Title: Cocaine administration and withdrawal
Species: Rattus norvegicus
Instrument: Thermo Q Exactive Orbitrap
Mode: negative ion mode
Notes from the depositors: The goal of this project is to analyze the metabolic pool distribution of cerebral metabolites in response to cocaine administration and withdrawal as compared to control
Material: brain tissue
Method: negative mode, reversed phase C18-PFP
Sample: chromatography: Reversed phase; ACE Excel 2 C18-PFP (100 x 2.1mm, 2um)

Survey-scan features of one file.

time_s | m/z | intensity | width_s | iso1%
307 | 301.1 | 2.1e4 | 3 | 22
307 | 900.7 | 1.8e4 | 2 | -
307 | 565.3 | 7.4e3 | 3 | -
307 | 349.1 | 7.2e3 | 7 | -
307 | 655.6 | 6.8e3 | 3 | -
307 | 463.2 | 1.6e4 | 2 | -
307 | 233.2 | 1.1e4 | 3 | -
307 | 421.1 | 1.1e4 | 3 | -
307 | 432.3 | 1.0e4 | 4 | -
307 | 611.2 | 9.6e3 | 6 | -
307 | 338.1 | 8.7e3 | 3 | -
307 | 420.3 | 8.0e3 | 8 | -
307 | 785.1 | 7.3e3 | 9 | -
307 | 946.5 | 6.8e3 | 5 | 55
307 | 702.2 | 6.6e3 | 6 | -
307 | 534.3 | 6.3e3 | 4 | -
307 | 879.3 | 6.3e3 | 4 | 71
308 | 337.1 | 2.3e4 | 3 | -
308 | 329.3 | 1.8e4 | 3 | -
308 | 288.2 | 1.5e4 | 2 | -
308 | 709.5 | 8.6e3 | 3 | -
308 | 725.3 | 8.4e3 | 3 | -
308 | 476.2 | 7.9e3 | 2 | -
308 | 384.4 | 7.5e3 | 4 | -
308 | 764.4 | 7.4e3 | 5 | -
308 | 703.2 | 7.2e3 | 4 | -
308 | 872.6 | 6.1e3 | 4 | -
308 | 808.8 | 6.0e3 | 4 | -
308 | 693.4 | 5.9e3 | 4 | -
308 | 498.4 | 1.8e4 | 5 | -
308 | 229.1 | 1.5e4 | 4 | -
308 | 980.7 | 9.2e3 | 3 | -
308 | 539.3 | 9.0e3 | 3 | -
308 | 746.5 | 8.0e3 | 4 | -
308 | 764.9 | 7.5e3 | 4 | -
308 | 461.4 | 7.3e3 | 3 | -
308 | 952.3 | 7.3e3 | 5 | -
308 | 825.6 | 6.6e3 | 5 | -
308 | 937.5 | 6.3e3 | 1 | -
308 | 585.6 | 5.7e3 | 5 | -
